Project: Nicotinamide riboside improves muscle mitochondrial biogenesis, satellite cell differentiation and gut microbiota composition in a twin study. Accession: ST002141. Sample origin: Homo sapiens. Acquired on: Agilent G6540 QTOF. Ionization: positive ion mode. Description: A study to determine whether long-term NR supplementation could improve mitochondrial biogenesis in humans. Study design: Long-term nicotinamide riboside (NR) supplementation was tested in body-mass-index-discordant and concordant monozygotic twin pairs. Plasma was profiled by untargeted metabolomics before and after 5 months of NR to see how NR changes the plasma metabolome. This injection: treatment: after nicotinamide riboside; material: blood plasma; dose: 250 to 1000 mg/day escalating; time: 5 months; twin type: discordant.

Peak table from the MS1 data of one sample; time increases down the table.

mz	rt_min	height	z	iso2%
138.092	0.88	1.6e3	-	-
227.176	0.88	1.3e3	-	-
1358.829	0.88	1.1e3	1	-
203.064	0.88	8.5e2	-	-
229.198	0.88	8.1e2	-	-
162.127	0.88	7.7e2	-	-
170.127	0.88	5.5e2	-	-
817.587	0.88	5.5e2	-	-
1361.843	0.88	5.5e2	-	-
251.184	0.88	4.6e2	-	-
157.170	0.88	4.6e2	-	-
299.139	0.89	1.4e3	-	-
336.315	0.89	1.3e3	-	-
102.091	0.89	1.3e3	-	-
444.368	0.89	1.2e3	-	-
428.382	0.89	8.4e2	-	-
322.287	0.89	6.2e2	-	-
649.248	0.89	5.2e2	-	-
422.346	0.89	4.8e2	-	-
195.185	0.89	4.4e2	-	-
333.300	0.90	8.1e2	-	-
600.256	0.90	7.4e2	-	-
96.044	0.91	1.6e3	-	-
336.217	0.91	1.2e3	-	-
622.410	0.91	6.7e2	-	-
142.096	0.91	5.2e2	-	-
743.582	0.91	5.2e2	-	-
738.356	0.91	4.0e2	-	-
124.039	0.91	3.9e2	-	-
371.326	0.92	2.0e3	1	-
139.123	0.92	1.6e3	-	-
435.236	0.92	1.3e3	-	-
803.606	0.92	1.3e3	-	-
833.652	0.92	1.3e3	-	-
804.606	0.92	1.2e3	-	-
315.134	0.92	1.1e3	-	-
835.665	0.92	1.1e3	1	-
827.699	0.92	1.1e3	-	-
746.570	0.92	9.7e2	-	-
833.578	0.92	8.7e2	-	-
